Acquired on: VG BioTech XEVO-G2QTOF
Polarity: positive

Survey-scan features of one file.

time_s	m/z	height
406	141.985	1.4e2
407	501.288	4.5e2
407	564.358	4.2e2
407	486.257	2.8e2
407	456.283	2.2e2
407	548.325	2.1e2
407	186.956	1.7e2
407	536.322	3.7e2
407	535.233	2.7e2
407	149.931	2.1e2
407	530.321	1.7e2
407	452.241	1.6e2
407	600.315	1.5e2
408	468.252	4.4e2
408	502.287	4.0e2
408	541.220	2.5e2
408	292.602	1.7e2
408	284.168	3.5e2
408	436.249	2.2e2
408	295.221	1.8e2
408	567.223	1.4e2
408	154.990	1.3e2
409	511.235	2.4e2
410	527.243	5.5e2
410	293.186	2.1e2
412	407.295	2.2e2
414	571.345	5.4e2
414	1497.760	4.3e2
414	498.252	4.2e2
414	497.225	3.4e2
414	991.580	2.3e2
414	109.064	2.2e2
414	750.380	2.2e2
414	634.343	1.8e2
414	1026.458	1.8e2
414	557.332	1.7e2
415	760.357	6.3e2
415	514.231	5.4e2
415	957.549	4.5e2
415	151.075	4.2e2
415	505.313	3.8e2
415	397.222	3.7e2
415	107.086	2.8e2
415	749.403	2.5e2
417	282.607	5.6e2
417	305.117	4.1e2
417	266.627	3.9e2
417	634.319	2.9e2
417	263.139	2.5e2
417	304.625	2.1e2
417	751.362	1.4e2
417	1005.577	1.4e2
420	996.503	5.0e2
420	995.490	4.8e2
420	130.009	1.6e2
422	958.590	1.9e2
422	418.244	1.6e2
423	510.227	2.6e2
423	324.214	4.3e2
423	158.002	4.0e2
423	365.144	1.6e2
423	443.311	1.4e2
424	516.335	5.8e2
424	518.322	1.9e2
424	169.978	1.7e2
424	211.168	1.5e2
425	130.007	2.4e2
425	113.017	2.0e2
425	223.988	1.9e2
425	973.550	1.9e2
425	167.140	1.8e2
425	533.233	1.7e2
425	163.038	2.0e2
425	437.258	1.7e2
425	183.139	1.3e2
425	91.506	1.6e2
425	502.283	1.5e2
425	188.960	1.4e2
426	293.210	1.9e2
426	125.092	1.7e2
426	253.213	1.6e2
426	486.268	1.6e2
426	130.048	1.4e2
427	525.224	5.5e2
427	158.005	4.2e2
427	527.227	3.3e2
427	486.296	2.1e2
428	436.262	2.6e2
428	199.169	2.0e2
428	111.521	1.8e2
428	113.016	1.7e2
428	185.153	1.4e2
428	131.535	1.3e2
429	485.253	5.0e2
429	284.179	2.7e2
429	311.205	2.4e2
429	255.159	2.0e2
429	153.128	1.9e2
429	530.320	3.1e2
429	110.020	2.8e2
